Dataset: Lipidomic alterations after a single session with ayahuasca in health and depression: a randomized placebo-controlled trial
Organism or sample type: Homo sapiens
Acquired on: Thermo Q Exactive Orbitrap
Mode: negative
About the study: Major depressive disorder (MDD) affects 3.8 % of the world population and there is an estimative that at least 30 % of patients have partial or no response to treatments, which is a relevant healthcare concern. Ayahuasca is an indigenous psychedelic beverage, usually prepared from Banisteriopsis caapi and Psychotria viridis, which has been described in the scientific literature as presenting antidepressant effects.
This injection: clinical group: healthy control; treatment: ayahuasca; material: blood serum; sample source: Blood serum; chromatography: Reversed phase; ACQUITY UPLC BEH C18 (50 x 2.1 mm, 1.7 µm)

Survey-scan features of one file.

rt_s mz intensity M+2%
424 271.2281 9.9e4 -
424 233.9784 7.4e4 -
424 448.8465 7.1e4 -
425 465.2797 1.3e5 -
425 111.0200 6.9e4 -
425 169.9360 6.8e4 -
425 183.0331 6.7e4 -
425 489.2678 6.4e4 -
426 140.9862 9.7e4 -
426 216.9844 7.7e4 -
426 122.0248 6.5e4 -
426 141.0076 6.4e4 -
427 393.2778 1.5e5 -
427 364.9280 9.4e4 -
427 345.1554 8.5e4 -
427 213.0769 7.1e4 -
427 189.9795 7.0e4 -
427 298.2467 6.4e4 -
428 131.0713 1.1e5 -
429 282.2522 9.3e4 -
429 347.8783 7.7e4 -
429 285.2072 7.3e4 -
429 472.9165 6.9e4 -
429 194.9399 6.5e4 -
430 178.9631 1.0e5 -
430 125.9001 1.0e5 -
430 229.1443 7.8e4 -
430 871.6894 7.3e4 -
430 131.0614 7.0e4 -
430 294.1791 6.7e4 -
430 141.0111 2.5e5 -
430 234.9286 1.1e5 -
430 318.0366 8.5e4 -
430 300.0810 8.5e4 -
430 361.1870 7.4e4 -
430 146.9737 6.4e4 -
431 125.0431 9.6e4 -
431 410.1628 7.7e4 -
431 343.1760 7.6e4 -
431 389.0763 7.4e4 -
